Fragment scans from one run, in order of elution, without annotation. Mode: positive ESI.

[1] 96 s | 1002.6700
mz,intensity
104.1071,1
459.2472,1
496.3419,4
510.3518,1
510.3798,1
518.3246,6
519.3352,1
534.2951,22
910.5513,1
991.6679,4
991.7146,2
992.6779,1
999.3958,1
1002.6561,100

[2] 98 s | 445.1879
mz,intensity
59.0621,2
205.0431,2
215.1428,2
223.0523,11
241.0593,1
257.0336,2
271.2048,3
279.1128,5
297.1255,2
333.0658,6
335.1822,4
389.1293,23
427.3224,3
445.1916,100

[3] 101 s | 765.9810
mz,intensity
104.1089,5
146.9842,2
459.2333,6
459.2467,6
459.2858,1
460.2460,3
496.3326,3
518.3256,100
519.3172,12
544.3251,7
749.5735,2
765.9810,25

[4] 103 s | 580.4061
mz,intensity
104.1069,2
184.0725,11
301.1421,4
302.1450,4
504.3465,6
522.3569,100
580.4077,24

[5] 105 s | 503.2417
mz,intensity
59.0628,8
88.1134,5
105.0683,6
119.0827,7
249.1167,5
263.1217,5
291.2337,5
383.1920,5
444.2555,8
444.2916,6
460.2399,9
485.4158,8
486.3486,8
503.2487,100

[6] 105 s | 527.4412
mz,intensity
59.0629,20
261.1188,1
445.1906,5
468.2799,7
486.3014,4
491.3145,3
491.3348,1
492.3396,1
509.3535,2
510.3606,1
510.4013,3
522.3571,1
525.7125,1
527.4392,100

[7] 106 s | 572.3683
mz,intensity
104.1064,2
171.0989,1
184.0711,14
277.2075,2
295.2334,1
513.2855,1
537.4458,2
554.3505,2
554.3696,3
555.4008,2
555.4252,1
555.4587,1
570.5544,1
572.3642,100

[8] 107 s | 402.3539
mz,intensity
127.1138,1
282.1816,1
283.2626,92
307.2636,2
335.2683,1
342.0987,1
343.1954,7
353.3041,1
385.3021,2
402.3586,100

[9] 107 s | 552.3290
mz,intensity
59.0632,6
88.1129,18
237.1573,6
331.1425,4
492.1619,4
492.2675,6
494.2333,8
499.4011,9
517.3680,6
517.3953,15
517.4279,7
535.2883,9
535.3961,19
552.3232,100

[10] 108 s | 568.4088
mz,intensity
184.0721,33
492.3413,1
492.3701,1
497.4326,1
508.7327,2
509.2588,2
509.2768,1
510.3559,100
515.4385,2
532.4570,1
533.4568,1
550.4537,2
551.4813,1
568.4095,25

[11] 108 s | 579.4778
mz,intensity
59.0616,3
117.0091,1
223.0544,1
301.1411,100
335.1783,1
337.2136,2
355.2156,7
519.3195,1
521.3491,1
522.3529,3
549.1375,2
549.1556,5
561.4846,2
579.4822,26

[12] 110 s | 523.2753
mz,intensity
59.0630,8
86.0972,3
104.1074,22
105.1098,6
124.9998,5
184.0728,100
185.0764,29
340.2934,6
505.3491,65
505.4254,5
521.6983,5

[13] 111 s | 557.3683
mz,intensity
219.1759,6
223.1670,3
277.1444,3
279.2302,3
335.2194,3
371.2406,3
372.2283,5
415.3509,2
487.3695,4
504.4113,8
522.4225,22
539.4479,6
540.4382,16
557.3759,100

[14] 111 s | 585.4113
mz,intensity
59.0624,2
171.1490,2
251.2089,1
252.2050,1
280.2503,1
299.1376,2
361.2345,21
408.3181,2
532.4537,3
550.4599,8
567.4062,4
567.4419,2
568.4693,8
585.4064,100

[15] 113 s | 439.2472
mz,intensity
107.0857,2
119.0844,2
133.0649,2
135.0801,5
159.1171,2
207.1013,5
263.1253,5
305.1717,2
318.1826,2
319.1949,100
320.2002,5
337.2016,2
379.2183,23
439.2487,68

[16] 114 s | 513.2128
mz,intensity
104.1080,2
184.0730,5
185.0784,3
186.0757,4
263.1606,2
393.1815,1
432.3821,1
442.3812,2
457.1530,100
460.3875,2
478.3967,4
495.3557,7
496.4048,8
513.2123,43

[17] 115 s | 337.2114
mz,intensity
59.0619,100
89.0608,4
148.9859,5
151.0936,7
152.0990,6
156.9780,5
170.9987,6
207.0612,4
279.0982,7
319.1964,62
319.2550,4
320.2390,6
320.2898,22
337.2139,69

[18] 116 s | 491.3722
mz,intensity
117.0099,3
147.0194,3
165.0303,7
183.0407,13
211.1299,4
215.0802,2
229.0008,37
239.1593,2
271.1487,1
303.2280,1
379.1071,9
417.1597,2
435.1704,100
491.3704,46

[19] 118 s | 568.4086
mz,intensity
104.1075,2
184.0727,12
492.3438,8
510.3558,100
568.4083,16

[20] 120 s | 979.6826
mz,intensity
473.2641,6
474.2630,7
491.3287,2
491.3685,8
505.3474,3
510.3557,6
511.3611,4
530.3495,2
530.3754,2
531.3797,2
532.3386,100
533.3445,85
553.2637,3
979.6886,94

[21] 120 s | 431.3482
mz,intensity
145.0643,6
153.0550,4
157.1028,10
163.1492,6
229.1917,5
301.2349,10
315.2347,4
329.2630,11
343.2854,11
371.1964,7
378.3447,12
387.3333,31
403.3536,48
413.3412,100

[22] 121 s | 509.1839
mz,intensity
104.1088,7
184.0741,3
223.0523,13
335.1804,3
379.0926,5
380.0995,4
397.0628,7
436.1595,7
451.2033,3
453.1250,27
492.2166,11
492.2373,5
492.3739,3
509.1865,100

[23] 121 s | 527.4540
mz,intensity
89.0598,17
90.0626,3
133.0855,30
134.0890,9
177.1116,14
178.1157,5
221.1382,4
239.1503,3
283.1768,4
327.2022,88
328.2058,100
454.1270,6
510.1907,20
510.4109,40

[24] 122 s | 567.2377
mz,intensity
59.0617,11
421.3161,2
447.2769,2
507.3246,2
509.3782,6
514.4340,2
526.2549,6
531.4346,2
531.4516,4
532.4400,7
549.4522,7
549.4790,3
550.4771,3
567.2397,100

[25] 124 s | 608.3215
mz,intensity
104.1059,2
279.2333,5
301.1397,2
433.2050,2
445.1951,2
489.2272,2
492.2773,4
537.4326,4
545.4630,2
548.3055,8
555.4434,8
573.4519,15
591.4647,18
608.3256,100

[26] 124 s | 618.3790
mz,intensity
88.0757,1
88.1129,36
119.0859,1
531.2747,4
616.4119,1
618.3793,100

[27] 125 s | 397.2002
mz,intensity
117.0724,2
119.0858,53
129.0542,2
133.0644,7
135.0811,5
145.0997,2
156.0894,2
199.1110,2
207.1024,2
263.1275,22
379.2880,2
379.3179,2
380.3271,2
397.2039,100

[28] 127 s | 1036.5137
mz,intensity
119.0852,3
133.0639,1
263.1279,2
307.1193,2
397.1976,6
411.1818,3
489.2216,1
531.2749,100
547.2668,1
548.3015,49
1036.5148,46

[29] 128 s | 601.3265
mz,intensity
71.0613,16
345.2045,1
345.2160,1
531.2627,1
533.2716,1
583.3606,1
583.4584,1
583.4827,1
601.3267,100

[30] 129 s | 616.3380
mz,intensity
86.0715,16
335.2242,4
336.2294,4
337.2422,12
338.2348,3
338.2434,9
557.1573,7
557.1849,3
575.4266,4
598.4561,9
599.4971,3
616.3434,100

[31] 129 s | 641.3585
mz,intensity
111.0921,41
153.1357,4
279.2299,1
301.1389,4
531.2757,5
531.3067,2
581.3520,8
581.3730,5
583.2756,4
583.3680,1
605.4541,2
623.4254,2
623.4650,2
641.3574,100

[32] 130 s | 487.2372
mz,intensity
133.0442,1
149.0422,1
151.0523,3
197.0114,1
217.0969,12
235.1095,23
281.0705,19
431.1736,2
434.3718,1
452.3943,1
469.3922,1
470.4010,1
485.6978,1
487.2384,100

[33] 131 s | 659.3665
mz,intensity
87.0562,11
128.1185,8
129.1022,100
345.2117,8
460.2936,7
539.3366,8
599.3014,37
599.3513,18
599.4276,5
599.4678,10
600.2874,5
623.1852,6
623.3562,10
641.3237,7

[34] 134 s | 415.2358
mz,intensity
119.0854,6
135.0807,1
281.1418,1
295.1949,100
296.1936,1
313.2037,5
355.2161,25
373.2306,2

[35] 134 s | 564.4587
mz,intensity
283.1873,4
284.1884,3
340.2663,3
389.3553,3
397.3083,12
403.3616,3
415.3218,12
433.3347,22
493.4050,10
505.2556,6
511.4123,15
529.4258,55
547.2653,3
547.4380,100

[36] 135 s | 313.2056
mz,intensity
91.0546,27
149.0246,28
199.1537,2
205.0881,8
239.0744,2
281.2600,1
295.1959,100
296.2080,2
296.2234,3

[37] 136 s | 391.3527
mz,intensity
57.0721,1
59.0631,15
71.0858,3
113.1322,2
121.0314,2
149.0229,100
167.0343,10
187.1516,1
195.1421,1
261.1454,2
265.2183,1
279.1611,9
374.3170,1
391.3570,58

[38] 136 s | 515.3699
mz,intensity
247.1666,12
263.1610,1
265.1770,17
273.1836,11
291.1944,6
411.1639,1
411.1845,2
434.4096,3
452.4137,3
455.1958,2
462.4049,3
480.4101,1
498.4342,6
515.3706,100

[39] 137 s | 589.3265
mz,intensity
59.0627,12
311.2568,2
531.2735,1
589.3284,100

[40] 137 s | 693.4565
mz,intensity
377.2031,3
524.3633,1
573.3301,1
573.3552,1
573.4202,15
615.4417,1
633.2880,1
633.4390,37
651.4472,1
655.4083,1
676.4027,1
693.4562,100

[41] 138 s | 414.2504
mz,intensity
88.1122,9
271.1602,9
295.1945,100
302.1514,6
313.2040,8
354.2329,84
356.3664,9
365.3057,7
373.2138,7
379.3226,13
379.3385,9
397.2977,11
397.3296,6
397.3499,9

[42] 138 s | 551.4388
mz,intensity
59.0625,7
119.0844,12
133.0647,4
184.0711,5
237.1622,6
238.1684,5
295.1910,20
297.1379,3
400.2123,3
414.1881,6
515.4380,7
533.4566,14
534.2927,57
551.4440,100

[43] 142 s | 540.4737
mz,intensity
89.0605,11
133.0857,24
177.1117,12
195.1198,1
221.1374,3
239.1488,3
265.1671,1
283.1766,4
309.1935,1
327.2024,100
505.4262,5
523.4239,27
538.7356,2

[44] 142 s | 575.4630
mz,intensity
149.0219,8
150.0265,3
205.0865,5
206.0850,4
279.1586,12
279.2267,3
280.1623,10
389.3425,4
403.3586,5
521.4529,3
539.4491,6
546.3579,3
557.4575,33
575.4678,100

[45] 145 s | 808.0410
mz,intensity
104.1066,2
487.2775,20
543.3498,1
546.3536,100
547.3516,7
562.3351,2
749.5917,1
808.0322,29

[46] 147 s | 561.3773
mz,intensity
59.0613,2
441.1542,1
487.2748,1
501.3305,1
525.4537,1
543.4850,1
544.4599,1
559.5813,1
559.6363,1
561.3799,100

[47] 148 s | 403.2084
mz,intensity
59.0629,2
109.1005,1
291.2390,1
302.1374,1
319.2662,1
321.2094,69
329.1519,1
339.2281,4
343.2031,22
362.2365,5
368.3335,2
386.2913,1
403.2138,100

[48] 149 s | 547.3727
mz,intensity
104.1069,7
105.1110,2
146.9823,4
341.3067,2
342.3073,6
444.2616,2
487.2822,16
488.2848,100
511.4191,2
529.4269,7
545.6053,2

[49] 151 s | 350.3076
mz,intensity
83.0797,1
89.0592,4
151.0937,17
151.1079,7
266.1698,7
297.9135,2
309.2122,36
315.1755,2
315.2181,5
315.9195,5
333.1890,5
333.2508,2
333.2896,15
350.3128,100

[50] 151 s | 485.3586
mz,intensity
59.0626,2
305.2327,31
327.2311,9
344.3135,4
365.2421,2
365.2498,3
365.2694,18
383.2713,2
425.1819,2
425.3106,7
441.3514,3
468.3590,3
468.3896,3
485.3562,100

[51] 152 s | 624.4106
mz,intensity
59.0617,18
279.2334,2
479.2098,3
562.2855,5
564.3410,5
571.4309,3
571.4647,15
589.4734,12
589.5001,8
606.4904,6
607.4258,6
607.4819,15
615.9563,5
624.4152,100

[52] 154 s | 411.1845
mz,intensity
105.0726,12
107.0888,12
133.0654,100
137.1278,10
157.0943,11
196.1220,32
197.1337,48
198.1356,12
309.2148,20
309.2280,15
310.2071,64
393.3495,11
394.3452,17
394.3649,56

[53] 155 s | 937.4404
mz,intensity
301.1420,37
637.3003,1
638.3111,1
659.2889,99
937.4426,100

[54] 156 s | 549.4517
mz,intensity
119.0855,18
120.0887,6
133.0645,3
134.0687,2
236.1524,2
263.1266,4
264.1306,5
397.2035,3
398.2050,7
411.1787,2
412.1866,4
531.4360,2
532.2778,100
549.4480,4

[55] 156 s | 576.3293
mz,intensity
119.0837,12
390.3553,10
397.1998,14
404.3708,13
418.3712,11
442.3727,9
461.3642,16
462.3677,12
462.3875,11
531.2731,69
540.4526,16
558.4183,8
558.4593,85
576.3304,100

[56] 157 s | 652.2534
mz,intensity
59.0606,1
184.0713,10
549.2305,3
579.2105,10
581.2315,4
592.4479,7
635.2912,100
635.3367,5
635.3697,4
637.2760,7
644.3156,3

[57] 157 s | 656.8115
mz,intensity
525.1853,6
526.1866,4
527.1886,7
581.2419,26
582.2473,8
583.2491,36
584.2508,6
637.3061,84
638.3080,5
639.3131,100
640.3163,25
648.3012,4
654.3359,13
656.8054,36

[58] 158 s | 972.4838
mz,intensity
525.1808,2
581.2424,16
582.2452,2
637.3048,100
638.3098,15
654.3322,39
655.3342,6
972.4824,31

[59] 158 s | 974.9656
mz,intensity
525.1834,2
581.2394,15
582.2425,2
637.3068,100
638.3089,19
639.3152,5
640.3168,3
654.3318,22
655.3320,3
659.2883,74
660.2906,9
966.4426,5
966.9424,2
974.9608,82

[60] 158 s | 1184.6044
mz,intensity
119.0854,2
263.1278,1
307.1183,2
397.2006,5
411.1784,3
531.2747,100
548.3007,14
637.3053,9
654.3294,4
1184.6046,57

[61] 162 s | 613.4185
mz,intensity
279.2327,12
280.2365,12
297.2430,5
298.2451,4
315.2542,4
316.2580,4
335.1259,3
392.3604,3
406.3790,4
436.3481,3
560.4785,14
578.4874,34
596.4985,30
613.4272,100

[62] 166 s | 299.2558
mz,intensity
88.1108,13
96.9516,21
123.1177,11
130.9380,99
151.0340,11
153.0167,17
187.0038,100
243.0611,57
263.2302,19
281.2427,68
281.2601,21
282.1784,18
282.2822,18
299.2564,85

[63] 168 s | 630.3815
mz,intensity
100.1129,8
119.0855,7
133.0638,1
235.1418,1
243.0937,1
263.1301,2
307.1220,2
397.2009,1
411.1791,1
435.3820,1
531.2766,38
598.4518,1
612.3844,3
630.3788,100

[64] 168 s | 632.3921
mz,intensity
59.0612,1
100.1137,1
101.1096,4
102.1279,14
119.0843,1
512.3058,2
531.2739,3
532.2887,1
533.2830,6
569.3461,2
572.3372,2
597.4937,1
615.5037,6
632.4011,100

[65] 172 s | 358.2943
mz,intensity
87.0449,9
165.0670,2
177.1268,3
212.2350,3
256.2557,2
256.9636,11
281.2466,4
281.2857,2
298.2736,17
299.2624,2
340.3574,2
341.0946,42
341.3006,4
358.2943,100

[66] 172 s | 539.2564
mz,intensity
107.0512,2
131.0877,2
141.0701,1
159.0794,20
175.0165,5
184.0732,6
185.0771,2
231.0820,5
253.1242,4
483.1952,10
521.3896,3
521.4368,1
522.4191,6
539.2548,100

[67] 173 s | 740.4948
mz,intensity
59.0623,7
59.0745,6
184.0699,8
219.1742,11
220.1867,11
462.3483,12
522.3214,9
553.2416,20
620.4851,5
620.5144,44
655.4147,10
658.4300,5
680.4247,100
723.5289,15

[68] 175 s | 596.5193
mz,intensity
279.2299,6
293.2449,2
317.1137,2
403.3566,3
406.3818,3
419.3826,1
445.3011,2
525.4705,5
536.3661,1
543.3581,1
543.4754,23
561.4866,100
578.4775,6
579.4972,27

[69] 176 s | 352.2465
mz,intensity
74.0976,100
279.0833,1
279.0961,6
317.1869,3
317.2711,2
352.2455,52

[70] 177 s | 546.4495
mz,intensity
166.0329,4
183.0386,14
184.0419,5
229.0024,35
230.0094,10
379.1180,5
380.1054,9
403.2335,5
435.1660,32
436.1729,100
487.2765,7
529.3799,6
529.4095,8
529.4423,10

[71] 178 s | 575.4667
mz,intensity
149.0226,4
150.0268,3
205.0887,3
279.1592,5
280.1627,6
403.3531,2
433.1520,8
445.3381,2
463.3760,2
475.3798,2
539.4368,3
539.4606,4
557.4600,34
575.4633,100

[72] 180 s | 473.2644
mz,intensity
59.0622,19
88.1112,7
195.0373,1
413.2534,1
420.3917,2
438.4052,2
473.2651,100

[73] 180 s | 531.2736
mz,intensity
111.0434,1
119.0855,42
133.0648,8
135.0797,1
235.1487,3
243.1026,2
261.1133,1
263.1275,8
277.1089,1
279.1262,1
307.1187,4
397.2008,12
411.1808,7
531.2760,100

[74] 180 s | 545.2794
mz,intensity
144.9433,1
165.0290,3
183.0417,12
229.0025,24
295.2209,3
295.2367,1
321.2423,1
379.1073,9
435.1710,100
474.4232,1
492.4386,1
527.4030,1
545.2828,48

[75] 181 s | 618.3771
mz,intensity
88.0808,1
88.1130,24
337.2313,4
337.2451,1
338.2214,2
338.2444,6
339.2536,1
340.2504,1
435.1744,6
531.2530,2
531.2833,5
558.3542,1
618.3821,100

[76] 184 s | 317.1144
mz,intensity
95.0844,2
97.1042,2
123.1208,4
141.1285,3
161.1301,2
163.1484,3
207.1713,2
245.2299,10
256.9621,11
263.2358,8
281.2485,23
282.2484,9
300.2633,4
317.1169,100

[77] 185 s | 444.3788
mz,intensity
59.0618,38
185.1171,89
309.2112,42
310.2173,70
315.2504,26
324.2206,27
324.2358,16
363.3419,15
363.3665,43
381.3741,72
384.2431,20
391.3582,26
409.3646,65
427.3818,100

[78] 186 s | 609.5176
mz,intensity
59.0623,11
167.0697,16
279.2318,5
302.1406,3
313.1433,3
314.1461,4
433.3697,61
489.3276,5
574.4480,6
574.4918,6
592.4689,5
592.5208,3
607.4412,3
609.5183,100

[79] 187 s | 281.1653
mz,intensity
57.0737,2
107.0853,1
119.0825,2
121.0274,4
122.0325,3
123.0323,3
149.0230,56
150.0257,81
151.0280,100
205.0878,4
206.0918,6
207.0915,18
245.2266,2
281.1642,24

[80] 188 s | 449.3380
mz,intensity
59.0626,20
104.9925,3
117.0086,2
147.0181,2
243.0166,7
307.2430,3
367.2831,34
389.2599,15
413.3569,2
414.3348,2
417.1570,3
431.3543,2
432.3489,2
449.3438,100

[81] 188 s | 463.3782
mz,intensity
59.0643,2
305.2530,2
375.2847,2
403.2557,2
405.2289,6
419.3709,2
425.3259,2
427.2915,1
427.3163,2
427.3581,4
428.3352,2
445.3485,1
445.3701,6
463.3770,100

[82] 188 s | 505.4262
mz,intensity
311.2146,7
323.2328,8
324.2307,8
325.2175,4
325.2326,5
383.2403,7
385.2450,5
393.0663,4
393.1734,5
445.2701,11
469.4038,9
487.4203,13
488.2874,4
505.4203,100

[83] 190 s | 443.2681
mz,intensity
309.2118,41
323.2269,100
324.2315,2
341.2383,4
383.2487,33
443.2637,69

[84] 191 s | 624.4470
mz,intensity
141.0177,1
165.0900,32
341.1258,1
429.3718,2
431.3886,100
607.4176,17
624.4502,72

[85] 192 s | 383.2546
mz,intensity
301.1433,6
322.2064,2
323.2256,100
324.2301,3
341.2333,3
341.2504,2
383.2563,97

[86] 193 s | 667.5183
mz,intensity
301.1441,1
309.2108,15
323.2251,14
341.2357,1
383.2474,3
607.3785,1
607.4977,12
649.5020,1
667.5182,100

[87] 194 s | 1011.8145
mz,intensity
309.2099,3
401.2590,3
635.4773,4
653.5047,3
667.5168,55
727.4583,2
727.5408,8
929.6861,1
951.6210,6
951.6941,1
951.7218,4
951.7668,1
951.7979,4
1011.8064,100

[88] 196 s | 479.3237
mz,intensity
59.0628,20
88.1129,17
89.1161,4
309.2114,2
323.2244,1
413.2700,1
419.2274,2
421.3561,1
443.2749,1
443.3477,2
443.3859,3
461.2039,1
461.3984,4
479.3261,100

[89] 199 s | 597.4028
mz,intensity
203.1416,2
219.1730,100
263.2337,2
281.2466,5
301.2160,7
317.2737,3
319.2235,18
526.4683,5
544.4835,12
561.4857,5
562.4918,50
579.5014,10
580.3776,7
580.4988,23

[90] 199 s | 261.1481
mz,intensity
88.1134,15
98.9762,100
99.9810,28
139.9999,19
141.0047,26
144.0923,14
158.9963,25
159.9997,15
160.0242,15
201.0200,6
201.0550,23
205.1524,23
208.1604,17
261.1443,55

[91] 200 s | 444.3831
mz,intensity
59.0626,25
185.1185,18
303.1355,8
310.2157,10
324.2223,14
324.2343,10
363.3582,28
377.3185,9
377.3459,11
381.3793,24
391.3663,9
409.3635,13
427.3817,51
444.3838,100

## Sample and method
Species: Homo sapiens
Neuropathy: no neuropathy
Clinical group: Pre-diabetic
Method: reversed-phase LC-MS QTOF positive mode
Material: plasma
Title: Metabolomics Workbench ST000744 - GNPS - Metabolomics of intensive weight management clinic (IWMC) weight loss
